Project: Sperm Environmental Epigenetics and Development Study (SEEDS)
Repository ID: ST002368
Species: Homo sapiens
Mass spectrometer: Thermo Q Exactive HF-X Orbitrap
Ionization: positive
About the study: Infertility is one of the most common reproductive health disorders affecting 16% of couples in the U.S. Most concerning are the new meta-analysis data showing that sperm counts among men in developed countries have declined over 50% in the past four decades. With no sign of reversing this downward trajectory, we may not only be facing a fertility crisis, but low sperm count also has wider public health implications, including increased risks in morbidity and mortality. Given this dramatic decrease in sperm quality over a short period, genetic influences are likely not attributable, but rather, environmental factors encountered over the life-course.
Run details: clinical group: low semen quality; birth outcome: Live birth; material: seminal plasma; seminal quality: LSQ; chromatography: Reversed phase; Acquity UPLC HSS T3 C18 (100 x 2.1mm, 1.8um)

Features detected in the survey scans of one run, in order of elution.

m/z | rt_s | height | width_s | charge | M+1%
717.1170 | 493 | 2.6e7 | 6 | 2 | 46
163.9766 | 493 | 1.9e7 | 19 | - | -
716.8664 | 493 | 1.6e7 | 6 | 2 | 127
698.8628 | 493 | 4.9e6 | 6 | 2 | 43
731.3723 | 493 | 3.3e6 | 10 | 2 | 69
698.6121 | 493 | 2.7e6 | 5 | 2 | 128
700.6428 | 493 | 1.5e6 | 11 | - | -
553.9436 | 493 | 1.0e6 | 5 | 3 | 101
498.9540 | 493 | 1.0e6 | 11 | - | -
547.7722 | 493 | 9.7e5 | 6 | - | -
139.0730 | 494 | 2.5e7 | 38 | - | -
173.0288 | 494 | 2.2e7 | 14 | - | -
196.0029 | 494 | 1.6e7 | 52 | - | -
731.1217 | 494 | 2.4e6 | 6 | 2 | 143
419.7254 | 494 | 1.7e6 | 6 | - | -
587.8110 | 494 | 1.7e6 | 6 | - | -
118.1226 | 496 | 1.8e7 | 49 | - | -
181.0287 | 496 | 1.1e6 | 282 | - | -
498.2716 | 498 | 4.5e6 | 5 | - | -
444.2098 | 498 | 2.1e6 | 6 | - | -
215.5679 | 498 | 9.4e5 | 13 | - | -
634.3283 | 499 | 4.4e6 | 6 | - | -
222.5757 | 499 | 2.9e6 | 13 | 2 | 24
237.1096 | 499 | 1.1e6 | 8 | - | -
206.5626 | 499 | 1.0e6 | 11 | - | -
591.0532 | 501 | 2.4e7 | 5 | - | -
787.4011 | 501 | 1.9e7 | 5 | 3 | 128
319.1514 | 501 | 1.4e7 | 6 | - | -
279.1589 | 501 | 1.2e7 | 6 | - | -
116.0706 | 501 | 9.6e6 | 14 | 1 | 5
286.2010 | 501 | 6.3e6 | 6 | - | -
261.1483 | 501 | 5.5e6 | 6 | - | -
694.0069 | 501 | 1.7e6 | 5 | - | -
120.0808 | 501 | 1.7e6 | 14 | - | -
588.8188 | 501 | 1.3e6 | 6 | - | -
769.3182 | 501 | 9.5e5 | 8 | - | -
173.0288 | 502 | 2.1e7 | 8 | - | -
590.8026 | 502 | 1.8e7 | 5 | 2 | 87
409.2194 | 502 | 8.3e6 | 6 | - | -
420.2742 | 502 | 2.7e6 | 6 | - | -
333.2057 | 502 | 2.1e6 | 8 | - | -
737.3814 | 502 | 1.4e6 | 8 | - | -
444.1441 | 502 | 1.3e6 | 13 | 1 | 25
418.1348 | 502 | 1.2e6 | 13 | - | -
412.1178 | 502 | 9.3e5 | 13 | - | -
223.1303 | 504 | 1.1e6 | 9 | - | -
209.1147 | 504 | 1.1e6 | 14 | - | -
595.3563 | 504 | 1.0e6 | 6 | - | -
497.2857 | 504 | 9.2e5 | 13 | - | -
132.9583 | 505 | 1.3e7 | 82 | - | -
181.0835 | 505 | 1.6e6 | 6 | - | -
482.5299 | 507 | 2.0e6 | 8 | - | -
581.8377 | 507 | 1.6e6 | 13 | - | -
964.4739 | 509 | 5.8e6 | 5 | 3 | 148
80.4544 | 509 | 5.6e6 | 5 | - | -
729.3525 | 509 | 5.2e6 | 5 | 2 | 45
733.3439 | 509 | 5.0e6 | 5 | - | -
737.3363 | 509 | 5.0e6 | 5 | - | -
80.3988 | 509 | 4.7e6 | 5 | - | -
586.8766 | 509 | 4.4e6 | 5 | - | -
729.1020 | 509 | 4.1e6 | 5 | 2 | 109
589.8700 | 509 | 3.5e6 | 5 | - | -
590.2711 | 509 | 3.5e6 | 5 | - | -
737.0857 | 509 | 3.3e6 | 5 | 2 | 86
733.5942 | 509 | 3.1e6 | 5 | - | -
737.8365 | 509 | 1.5e6 | 5 | - | -
196.0029 | 510 | 1.7e7 | 6 | - | -
634.5782 | 510 | 8.6e6 | 5 | - | -
634.3276 | 510 | 6.2e6 | 8 | 2 | 88
195.0992 | 510 | 3.6e6 | 6 | - | -
614.0680 | 510 | 9.7e5 | 10 | - | -
724.8742 | 512 | 2.9e6 | 13 | 2 | 45
445.1604 | 512 | 1.9e6 | 10 | 1 | 20
175.0257 | 513 | 1.8e6 | 269 | - | -
357.1882 | 513 | 1.7e6 | 10 | - | -
614.3197 | 513 | 9.4e5 | 13 | - | -
103.0754 | 515 | 3.8e6 | 155 | - | -
725.1255 | 515 | 2.1e6 | 10 | - | -
315.1953 | 515 | 2.1e6 | 8 | - | -
166.9849 | 517 | 1.8e7 | 14 | - | -
102.1152 | 517 | 1.3e6 | 79 | - | -
203.2230 | 518 | 5.7e6 | 81 | 1 | 11
174.0288 | 518 | 1.8e6 | 201 | - | -
181.0288 | 518 | 1.0e6 | 90 | - | -
409.2194 | 520 | 3.8e6 | 10 | - | -
333.2057 | 520 | 1.9e6 | 11 | - | -
682.7571 | 520 | 1.8e6 | 6 | - | -
682.5558 | 520 | 1.5e6 | 6 | - | -
351.2163 | 520 | 1.5e6 | 8 | - | -
852.9437 | 520 | 1.4e6 | 11 | 2 | 82
852.6930 | 520 | 1.1e6 | 8 | 2 | 128
682.3556 | 520 | 9.7e5 | 6 | - | -
958.1251 | 521 | 1.7e6 | 6 | - | -
173.0288 | 523 | 2.3e7 | 41 | - | -
196.0029 | 523 | 1.9e7 | 16 | - | -
166.9849 | 523 | 1.7e7 | 6 | - | -
132.9583 | 523 | 1.5e7 | 14 | - | -
229.1410 | 523 | 6.3e6 | 19 | 1 | 10
365.1933 | 523 | 2.1e6 | 6 | - | -
682.9565 | 523 | 1.3e6 | 22 | - | -
325.2009 | 523 | 9.3e5 | 6 | - | -
163.1329 | 526 | 3.3e6 | 5 | - | -
199.0941 | 526 | 1.3e6 | 6 | - | -
310.2010 | 528 | 4.0e6 | 8 | - | -
172.0326 | 528 | 2.3e6 | 266 | - | -
687.5645 | 528 | 1.2e6 | 11 | - | -
675.3371 | 529 | 9.3e6 | 5 | - | -
675.0863 | 529 | 6.4e6 | 5 | 2 | 107
490.7492 | 529 | 4.6e6 | 5 | - | -
683.1569 | 529 | 1.2e6 | 22 | - | -
687.3636 | 529 | 1.1e6 | 11 | - | -
405.1882 | 531 | 4.8e6 | 8 | - | -
365.1958 | 531 | 2.9e6 | 5 | - | -
161.0962 | 531 | 2.4e6 | 6 | - | -
163.9766 | 532 | 2.4e7 | 41 | - | -
196.0029 | 532 | 2.0e7 | 17 | - | -
134.9965 | 532 | 8.7e6 | 66 | - | -
98.9842 | 532 | 8.0e6 | 6 | - | -
155.0468 | 532 | 2.9e6 | 6 | - | -
725.1201 | 532 | 1.4e6 | 13 | 2 | 49
725.3712 | 532 | 1.1e6 | 14 | - | -
118.9791 | 534 | 1.8e7 | 80 | - | -
132.9583 | 534 | 1.5e7 | 19 | 1 | 2
273.1670 | 534 | 2.4e6 | 10 | - | -
853.6944 | 534 | 1.0e6 | 31 | 2 | 53
600.2879 | 536 | 2.1e7 | 5 | 1 | 30
271.1651 | 536 | 3.6e6 | 6 | - | -
171.0335 | 536 | 2.6e6 | 214 | - | -
235.0940 | 536 | 1.1e6 | 6 | - | -
182.0813 | 536 | 9.9e5 | 8 | - | -
349.2008 | 537 | 1.6e7 | 5 | 1 | 23
331.1902 | 537 | 1.1e7 | 6 | 1 | 20
163.0605 | 537 | 2.8e6 | 19 | - | -
405.1584 | 537 | 2.5e6 | 6 | - | -
195.0868 | 537 | 2.3e6 | 15 | - | -
189.0374 | 537 | 2.2e6 | 17 | - | -
181.0711 | 537 | 1.8e6 | 19 | - | -
233.0784 | 540 | 1.3e7 | 6 | - | -
793.5882 | 540 | 9.9e6 | 7 | 1 | 39
223.1304 | 540 | 4.9e6 | 8 | 1 | 13
345.1670 | 540 | 4.3e6 | 4 | - | -
793.3888 | 540 | 4.1e6 | 6 | - | -
213.1097 | 540 | 2.4e6 | 6 | - | -
191.1043 | 540 | 2.2e6 | 9 | - | -
149.0598 | 540 | 2.1e6 | 4 | - | -
151.1119 | 540 | 1.1e6 | 9 | - | -
409.1896 | 542 | 2.5e7 | 7 | - | -
793.9883 | 542 | 1.9e7 | 6 | - | -
793.7879 | 542 | 1.8e7 | 7 | - | -
456.2413 | 542 | 1.5e7 | 11 | - | -
273.1847 | 542 | 1.5e7 | 7 | - | -
794.1883 | 542 | 1.4e7 | 7 | - | -
794.3874 | 542 | 7.8e6 | 14 | - | -
91.0543 | 542 | 3.7e6 | 6 | - | -
661.6577 | 542 | 3.3e6 | 7 | - | -
95.0856 | 542 | 3.3e6 | 6 | - | -
145.1013 | 542 | 2.9e6 | 4 | - | -
257.1358 | 542 | 2.8e6 | 12 | - | -
81.0699 | 542 | 2.5e6 | 6 | - | -
661.4910 | 542 | 2.4e6 | 7 | 3 | 138
105.0700 | 542 | 2.3e6 | 6 | - | -
661.9905 | 542 | 1.9e6 | 15 | - | -
159.1169 | 542 | 1.8e6 | 6 | - | -
193.1220 | 542 | 1.5e6 | 4 | - | -
133.1013 | 542 | 1.3e6 | 6 | - | -
859.4532 | 542 | 1.3e6 | 19 | - | -
93.0700 | 542 | 1.1e6 | 7 | - | -
94.0414 | 542 | 1.1e6 | 7 | - | -
859.7031 | 542 | 1.0e6 | 15 | - | -
121.1013 | 542 | 1.0e6 | 6 | - | -
211.0940 | 546 | 1.6e7 | 6 | - | -
217.1434 | 546 | 3.8e6 | 5 | - | -
395.1703 | 546 | 1.7e6 | 6 | - | -
203.1277 | 546 | 1.6e6 | 5 | - | -
125.0962 | 546 | 1.6e6 | 6 | - | -
83.0855 | 548 | 1.9e6 | 90 | - | -
662.1562 | 548 | 1.3e6 | 9 | - | -
173.0288 | 549 | 2.2e7 | 18 | - | -
196.0029 | 549 | 2.0e7 | 18 | - | -
132.9583 | 549 | 1.5e7 | 17 | - | -
794.7869 | 549 | 1.9e6 | 6 | - | -
101.0962 | 549 | 1.7e6 | 116 | - | -
163.9767 | 551 | 2.3e7 | 15 | - | -
345.1671 | 553 | 2.0e7 | 6 | 1 | 17
305.1746 | 553 | 1.1e7 | 5 | - | -
287.1640 | 553 | 2.8e6 | 5 | - | -
474.2521 | 554 | 2.1e7 | 4 | - | -
195.0992 | 554 | 1.6e7 | 4 | 1 | 24
411.2054 | 555 | 1.9e7 | 4 | - | -
310.2011 | 555 | 1.8e7 | 6 | 1 | 17
283.2055 | 555 | 1.3e7 | 4 | - | -
261.1848 | 555 | 5.7e6 | 4 | - | -
91.0543 | 555 | 4.1e6 | 6 | - | -
145.1013 | 555 | 3.1e6 | 7 | - | -
131.0857 | 555 | 3.0e6 | 6 | - | -
105.0700 | 555 | 2.5e6 | 6 | - | -
95.0856 | 555 | 2.1e6 | 12 | - | -
259.1692 | 555 | 1.9e6 | 7 | - | -
129.0700 | 555 | 1.7e6 | 7 | - | -
159.1169 | 555 | 1.7e6 | 7 | - | -
